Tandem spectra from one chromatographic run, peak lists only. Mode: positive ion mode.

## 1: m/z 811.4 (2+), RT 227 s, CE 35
308.3|2
666.2|14
667.0|4
680.2|51
681.0|12
723.0|20
727.7|3
728.4|3
736.8|100
737.5|36
788.4|24
789.1|3
793.8|7
995.8|5
1065.5|5
1066.6|7
1164.6|7
1165.5|18
1166.5|6
1221.6|3
1222.5|10
1223.6|5

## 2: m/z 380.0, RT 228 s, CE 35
312.0|100

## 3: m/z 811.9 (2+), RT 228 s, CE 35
666.3|10
667.1|10
679.8|6
680.7|56
681.4|7
722.6|4
723.4|12
728.4|5
736.3|10
737.2|100
737.9|22
788.9|22
794.2|11
802.4|3
1066.4|5
1067.5|6
1164.5|6
1165.5|12
1166.6|13
1167.6|3
1222.6|5
1223.5|8

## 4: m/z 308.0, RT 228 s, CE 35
175.1|9
180.2|3
202.1|27
208.1|9
209.1|10
216.1|2
223.0|2
238.1|3
244.1|94
245.1|12
266.0|48
280.1|100

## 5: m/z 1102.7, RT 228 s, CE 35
357.3|7
372.1|4
373.3|5
485.3|24
486.3|19
487.5|5
504.3|9
607.3|5
608.4|8
632.1|6
633.3|6
647.3|17
648.4|34
665.2|85
666.3|100
835.4|6
892.4|17
893.4|6
989.5|6
1044.0|9
1044.6|19
1084.5|58

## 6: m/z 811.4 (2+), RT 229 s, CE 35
666.3|14
666.9|5
680.1|58
680.9|16
722.8|16
723.4|6
728.4|8
736.8|100
737.5|28
788.5|23
793.4|5
794.0|6
994.3|3
995.5|4
1065.5|4
1066.5|8
1164.5|9
1165.5|19
1166.6|5
1221.6|5
1222.6|9
1223.5|4

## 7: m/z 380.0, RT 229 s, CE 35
311.9|100

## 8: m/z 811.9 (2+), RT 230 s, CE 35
666.1|6
667.0|14
672.0|3
680.3|32
681.0|42
722.8|5
723.5|14
728.5|10
736.8|41
737.5|100
789.0|26
793.7|6
794.4|9
802.4|3
996.4|3
1066.4|7
1067.4|8
1164.6|3
1165.6|12
1166.6|15
1222.6|5
1223.5|7

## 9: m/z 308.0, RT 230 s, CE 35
175.1|6
180.3|3
202.1|28
208.1|7
209.2|8
216.1|2
244.0|89
245.1|9
266.0|48
280.0|100

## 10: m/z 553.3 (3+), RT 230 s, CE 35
426.0|19
451.3|17
481.2|16
510.8|17
532.0|15
533.8|18
536.5|15
539.4|25
541.3|17
542.0|100
547.2|15
575.5|25
621.6|15
630.3|19
631.7|35
637.2|22
676.8|58
677.8|16
690.5|81
691.4|14
733.1|63
747.3|24

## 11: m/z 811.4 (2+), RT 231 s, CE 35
308.2|2
666.1|12
667.0|6
680.2|42
681.0|11
722.8|14
723.6|4
728.0|5
736.4|13
737.0|100
788.7|26
793.7|7
794.4|5
802.1|2
994.4|2
995.5|3
1065.7|4
1066.5|5
1164.7|7
1165.6|16
1166.5|4
1222.6|6

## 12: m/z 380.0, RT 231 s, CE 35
311.9|100

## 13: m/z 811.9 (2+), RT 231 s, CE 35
666.1|5
666.9|9
680.1|29
680.9|41
723.2|15
728.3|5
728.9|4
737.1|100
738.1|18
788.7|14
789.4|7
794.1|6
996.3|3
1065.6|3
1066.5|5
1067.6|6
1164.5|3
1165.5|11
1166.5|15
1167.4|3
1222.6|3
1223.6|7

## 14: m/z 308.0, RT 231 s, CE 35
106.2|2
175.1|10
180.2|2
202.1|26
208.1|9
209.1|8
216.1|3
223.0|3
238.0|3
244.0|99
245.1|12
266.0|52
279.9|100

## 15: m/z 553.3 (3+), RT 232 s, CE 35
425.9|33
451.4|27
457.1|32
460.7|20
468.1|19
473.7|16
481.2|16
529.6|16
532.4|18
533.5|29
541.7|36
542.3|18
575.4|48
621.9|38
631.8|48
632.5|40
676.5|35
690.2|92
691.0|100
701.6|29
733.1|46
746.8|17

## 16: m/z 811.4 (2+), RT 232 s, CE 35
666.2|15
679.9|30
680.6|33
722.7|14
723.4|4
727.7|5
728.6|3
736.6|100
737.4|20
788.2|18
788.9|5
793.1|6
794.0|6
801.6|3
994.5|3
1065.4|5
1066.5|6
1164.5|13
1165.5|13
1166.5|5
1221.5|5
1222.5|7

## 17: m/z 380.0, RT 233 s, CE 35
311.5|19
312.1|100

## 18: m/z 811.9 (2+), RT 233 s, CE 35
666.6|14
680.2|23
680.9|41
722.9|7
723.6|9
728.5|5
737.1|100
737.9|17
788.5|5
789.1|18
794.1|10
995.4|3
996.4|3
1065.4|2
1066.5|4
1067.5|4
1164.6|6
1165.5|9
1166.5|12
1167.5|3
1222.6|3
1223.6|8

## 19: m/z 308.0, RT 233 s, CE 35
175.1|8
180.2|4
202.1|28
208.1|7
209.2|8
216.2|2
223.1|2
238.0|2
244.1|84
245.1|11
266.0|46
280.0|100

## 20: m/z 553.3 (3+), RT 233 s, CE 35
425.8|15
451.7|24
457.1|15
467.9|21
481.2|16
527.8|32
529.3|14
533.7|13
538.4|17
542.2|53
547.2|15
575.5|32
622.0|19
631.9|57
669.4|18
676.5|25
678.2|14
681.5|20
690.5|100
732.8|19
733.6|15
746.9|24

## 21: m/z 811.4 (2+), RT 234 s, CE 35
308.3|2
666.2|12
666.8|4
680.0|15
680.6|42
722.7|10
723.5|3
728.0|5
737.0|100
788.3|12
789.1|5
793.7|6
994.4|2
995.6|3
1065.5|3
1066.6|6
1164.5|6
1165.5|14
1166.5|5
1221.7|4
1222.6|7
1223.6|2

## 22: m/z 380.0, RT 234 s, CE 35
311.9|100

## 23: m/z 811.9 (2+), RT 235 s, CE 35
666.2|9
667.0|11
680.2|30
680.9|50
722.7|7
723.5|13
728.5|7
736.7|31
737.4|100
788.8|19
789.5|6
794.1|14
802.6|4
996.5|3
1066.6|6
1067.4|5
1164.5|4
1165.6|14
1166.6|14
1167.6|3
1222.4|5
1223.5|9

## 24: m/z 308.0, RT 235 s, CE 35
175.1|10
180.2|2
202.0|27
208.1|7
209.1|9
216.1|3
223.0|3
238.1|3
244.0|83
245.0|15
265.9|47
280.0|100

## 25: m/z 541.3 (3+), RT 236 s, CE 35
482.0|2
491.3|11
497.6|3
509.7|5
525.7|4
582.8|3
680.0|4
736.5|100
737.4|3

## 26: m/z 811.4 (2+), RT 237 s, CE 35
308.2|3
538.2|3
666.4|20
680.2|59
680.9|19
722.9|20
728.0|7
736.7|100
737.4|35
788.5|26
793.6|12
794.4|3
994.5|3
995.4|4
1065.5|4
1066.4|8
1164.5|10
1165.6|17
1166.5|4
1221.5|3
1222.5|9
1223.5|3

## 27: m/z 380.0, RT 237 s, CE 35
311.9|100

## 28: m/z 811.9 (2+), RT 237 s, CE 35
666.2|13
667.0|17
680.1|29
680.9|63
723.3|15
724.0|8
728.5|11
736.6|40
737.4|100
738.0|36
788.8|27
789.6|9
794.1|16
802.4|5
1066.4|4
1067.5|6
1164.7|7
1165.7|14
1166.5|16
1222.6|5
1223.6|11
1224.7|4

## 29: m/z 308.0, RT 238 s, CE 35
175.1|10
180.1|2
202.1|27
208.1|7
209.2|9
216.1|2
244.0|95
245.1|15
265.9|48
280.0|100

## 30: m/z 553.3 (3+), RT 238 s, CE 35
451.6|27
457.1|29
466.3|19
473.9|15
490.0|21
498.5|22
520.2|25
529.6|30
531.9|18
533.8|38
538.6|36
541.8|38
575.6|40
621.6|26
631.9|52
632.5|27
676.7|48
682.4|16
690.5|100
701.6|26
733.1|66
747.2|22

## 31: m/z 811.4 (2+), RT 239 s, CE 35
666.2|16
666.8|5
679.9|22
680.6|50
722.8|13
723.5|5
727.8|5
728.6|4
736.8|100
737.5|26
788.5|27
793.2|6
793.9|9
994.4|3
995.5|3
1065.4|5
1066.5|6
1164.6|12
1165.5|21
1166.6|5
1221.6|4
1222.6|9

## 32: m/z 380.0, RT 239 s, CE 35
312.0|100

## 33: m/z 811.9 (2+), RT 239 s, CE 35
666.1|6
667.0|11
680.2|27
681.0|43
722.8|7
723.5|13
728.5|7
736.7|36
737.4|100
788.9|24
794.1|12
802.7|3
995.4|4
1065.6|3
1066.4|4
1067.5|6
1164.4|5
1165.6|13
1166.6|14
1167.6|3
1222.5|7
1223.6|6

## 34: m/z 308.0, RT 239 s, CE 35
175.2|8
180.1|3
202.1|30
208.2|8
209.2|9
216.1|3
238.1|3
244.0|91
245.2|15
266.0|50
280.0|100

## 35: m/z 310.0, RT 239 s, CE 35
175.2|3
177.2|4
202.1|9
204.1|18
208.2|5
209.2|5
210.2|3
211.1|4
240.1|3
244.1|31
245.3|7
246.1|56
247.2|8
268.0|49
282.0|100

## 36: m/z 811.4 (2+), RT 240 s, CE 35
666.2|16
666.9|5
671.5|4
680.3|66
681.4|5
723.0|18
729.0|4
736.5|27
737.2|100
779.7|4
788.4|23
789.1|6
793.6|12
995.5|5
1065.4|3
1066.4|11
1067.6|3
1164.6|9
1165.5|16
1166.5|8
1222.6|9
1223.7|3

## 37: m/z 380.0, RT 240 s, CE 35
311.9|100

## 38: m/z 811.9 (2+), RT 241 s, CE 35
308.1|3
666.1|5
666.8|10
680.2|15
680.9|39
723.1|11
723.9|3
728.0|4
728.8|4
737.2|100
737.9|19
788.8|14
789.5|8
794.1|10
996.4|3
1067.4|4
1164.6|4
1165.6|9
1166.6|14
1167.6|3
1222.4|5
1223.6|9

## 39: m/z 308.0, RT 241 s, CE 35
175.1|7
180.2|3
202.0|24
208.1|4
209.2|8
223.1|2
238.1|3
244.1|76
245.1|12
265.9|48
280.0|100

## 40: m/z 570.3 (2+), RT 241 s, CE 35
408.4|3
449.1|2
482.8|4
483.4|3
492.0|5
505.9|7
539.5|7
541.5|100
548.3|2
561.6|13

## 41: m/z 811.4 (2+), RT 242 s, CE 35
666.2|14
667.0|4
680.2|41
680.8|15
681.5|3
722.3|3
723.0|21
727.9|5
736.7|100
737.4|29
788.4|23
793.5|13
794.5|2
995.5|4
1065.4|4
1066.4|8
1164.5|8
1165.5|19
1166.5|7
1221.7|5
1222.6|7
1223.5|3

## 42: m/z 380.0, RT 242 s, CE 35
311.9|100

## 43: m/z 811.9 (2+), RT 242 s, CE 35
666.2|9
667.0|13
680.3|38
681.0|40
722.6|6
723.5|15
728.2|3
728.9|5
736.7|30
737.5|100
788.9|24
793.7|5
794.5|8
995.4|3
1065.5|3
1066.5|6
1067.6|6
1164.4|4
1165.5|11
1166.6|14
1222.6|4
1223.6|7

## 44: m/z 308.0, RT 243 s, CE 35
175.0|7
180.2|3
202.1|31
208.1|8
209.2|10
216.1|3
238.0|3
244.1|82
245.2|11
266.0|47
280.0|100

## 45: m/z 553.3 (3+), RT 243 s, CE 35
425.6|22
451.3|24
457.0|36
473.8|25
519.8|20
529.5|25
532.0|34
538.2|21
541.9|31
575.4|55
621.8|38
622.6|24
630.3|19
631.7|71
637.0|20
676.4|73
681.8|24
690.2|86
691.0|100
702.0|26
733.2|47
746.8|24

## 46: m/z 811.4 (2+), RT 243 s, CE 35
666.2|10
667.0|6
680.4|54
681.4|3
723.0|15
727.9|4
728.7|2
736.9|100
737.9|5
788.5|20
793.6|9
801.9|2
994.4|2
995.4|3
1065.4|3
1066.4|6
1164.6|7
1165.5|13
1166.6|6
1221.6|4
1222.5|7
1223.5|3

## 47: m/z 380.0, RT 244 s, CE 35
311.9|100

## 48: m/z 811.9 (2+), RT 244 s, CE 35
666.1|9
666.9|11
680.2|32
681.0|36
722.7|4
723.3|8
724.0|6
728.4|6
736.7|49
737.5|100
738.6|4
788.9|25
794.1|11
802.6|4
995.4|4
1066.5|5
1067.5|5
1164.5|4
1165.5|13
1166.5|17
1222.5|5
1223.5|7

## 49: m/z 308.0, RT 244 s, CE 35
175.0|9
180.3|3
202.0|31
208.2|10
209.2|8
216.1|2
223.1|3
238.1|3
244.1|91
245.1|13
266.0|52
280.0|100

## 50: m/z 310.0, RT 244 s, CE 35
175.1|3
177.1|6
180.1|2
202.0|10
204.0|19
208.1|5
209.1|5
210.2|2
211.2|4
240.1|3
244.0|25
245.0|6
246.1|60
247.2|6
268.0|50
282.0|100

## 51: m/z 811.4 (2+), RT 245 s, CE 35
666.1|16
667.0|6
680.2|68
681.0|15
722.8|22
723.7|4
727.8|6
728.6|3
736.8|100
737.6|40
788.5|25
793.5|9
802.2|4
994.5|3
995.6|5
1065.6|4
1066.5|7
1164.6|10
1165.6|22
1166.6|6
1221.7|3
1222.5|8

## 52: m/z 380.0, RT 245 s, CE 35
311.9|100

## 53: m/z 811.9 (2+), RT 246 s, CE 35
666.2|7
667.0|12
680.2|25
680.9|49
722.7|5
723.5|13
728.7|6
736.7|35
737.4|100
788.8|18
789.4|6
794.3|10
995.5|3
1065.6|3
1066.6|4
1067.5|6
1164.5|6
1165.5|11
1166.5|15
1167.7|4
1222.5|5
1223.4|6

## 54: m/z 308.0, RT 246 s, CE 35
175.0|8
180.2|3
202.0|27
208.1|7
209.2|9
216.0|2
238.1|2
244.1|88
245.1|12
265.9|46
280.0|100

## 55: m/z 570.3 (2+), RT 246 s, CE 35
408.1|2
449.1|2
482.9|6
492.0|5
505.8|5
506.4|2
539.6|7
541.5|100
561.3|7
561.9|8

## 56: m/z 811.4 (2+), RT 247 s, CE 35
308.2|4
666.2|15
666.9|4
680.2|58
681.0|15
722.7|13
723.5|5
728.0|5
736.2|31
737.0|100
788.2|17
789.0|7
793.3|8
794.1|5
995.5|4
1065.5|6
1066.5|6
1164.6|12
1165.5|19
1166.6|4
1221.5|4
1222.6|7

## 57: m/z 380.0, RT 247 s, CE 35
311.9|100

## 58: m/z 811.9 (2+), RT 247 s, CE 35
666.7|21
667.5|5
680.2|23
680.9|56
723.3|14
723.9|5
728.5|5
736.8|49
737.4|100
738.5|4
789.0|30
793.8|6
794.4|6
802.5|4
1066.6|5
1067.6|5
1164.6|7
1165.5|12
1166.5|20
1167.6|4
1222.6|5
1223.5|7

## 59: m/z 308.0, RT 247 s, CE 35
175.0|9
180.2|3
202.1|30
208.1|6
209.2|8
238.2|3
244.1|93
245.1|13
265.9|49
280.0|100

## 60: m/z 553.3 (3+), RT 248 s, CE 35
425.7|21
451.2|16
457.0|29
474.0|16
481.3|15
529.5|16
533.3|28
538.5|22
541.4|16
542.2|30
575.5|15
576.3|14
583.3|16
621.7|26
623.0|17
631.9|55
632.8|17
639.4|23
676.3|20
681.5|23
690.5|100
701.6|25

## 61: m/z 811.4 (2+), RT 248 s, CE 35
308.1|2
666.2|13
667.0|2
680.3|50
722.7|11
723.4|4
728.2|5
736.9|100
737.9|4
788.5|22
793.6|11
794.4|4
995.4|3
1065.7|3
1066.5|4
1067.5|3
1164.4|5
1165.4|17
1166.4|4
1221.5|2
1222.4|5
1359.8|2

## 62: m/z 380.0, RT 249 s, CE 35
311.9|100

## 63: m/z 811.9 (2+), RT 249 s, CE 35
666.0|4
666.8|17
679.7|8
680.7|70
723.2|19
724.1|4
728.3|4
736.8|64
737.5|100
788.7|26
789.4|8
794.1|14
995.4|4
1065.6|4
1066.5|6
1067.5|6
1164.5|7
1165.5|12
1166.5|17
1167.5|4
1222.5|5
1223.6|7
